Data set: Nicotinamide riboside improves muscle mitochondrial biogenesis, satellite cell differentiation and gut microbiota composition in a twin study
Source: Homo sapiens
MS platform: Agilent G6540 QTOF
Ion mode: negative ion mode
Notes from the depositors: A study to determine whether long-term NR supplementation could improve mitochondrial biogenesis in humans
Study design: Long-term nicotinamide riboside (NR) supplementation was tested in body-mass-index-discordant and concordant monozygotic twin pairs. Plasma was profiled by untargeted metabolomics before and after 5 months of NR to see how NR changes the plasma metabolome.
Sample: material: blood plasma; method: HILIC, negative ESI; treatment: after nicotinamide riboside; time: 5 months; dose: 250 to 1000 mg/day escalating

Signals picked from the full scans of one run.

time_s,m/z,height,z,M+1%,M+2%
720,697.002,1.1e3,-,-,-
720,674.994,1.0e3,-,-,-
720,839.013,1.0e3,-,-,-
720,815.005,8.7e2,-,-,-
720,985.009,8.6e2,-,-,-
720,246.998,8.5e2,-,-,-
720,570.999,1.3e3,-,-,-
721,620.992,1.0e3,-,-,-
721,224.999,9.6e2,-,-,-
721,816.996,8.6e2,-,-,-
722,730.997,1.1e3,-,-,-
722,757.000,1.1e3,-,-,-
722,410.990,1.0e3,-,-,-
722,883.006,9.6e2,-,-,-
722,889.004,8.3e2,-,-,-
722,527.000,1.3e3,-,-,-
722,785.003,1.2e3,-,-,-
722,446.993,1.2e3,-,-,-
722,316.990,1.2e3,-,-,-
723,917.005,9.6e2,-,-,-
723,895.000,9.4e2,-,-,-
723,911.007,8.9e2,-,-,-
724,354.995,1.3e3,-,-,-
724,557.001,1.2e3,-,-,-
724,855.005,1.1e3,-,-,-
724,298.996,1.1e3,-,-,-
724,442.998,1.0e3,-,-,-
724,254.990,1.0e3,-,-,-
724,937.006,8.5e2,-,-,-
724,510.999,1.3e3,-,-,-
724,713.003,1.3e3,-,-,-
724,242.989,1.1e3,-,-,-
724,342.994,1.1e3,-,-,-
724,612.992,1.0e3,-,-,-
724,929.002,8.7e2,-,-,-
725,503.000,1.3e3,-,-,-
725,316.994,1.2e3,-,-,-
725,609.000,1.2e3,-,-,-
725,647.003,1.1e3,-,-,-
725,280.992,1.1e3,-,-,-
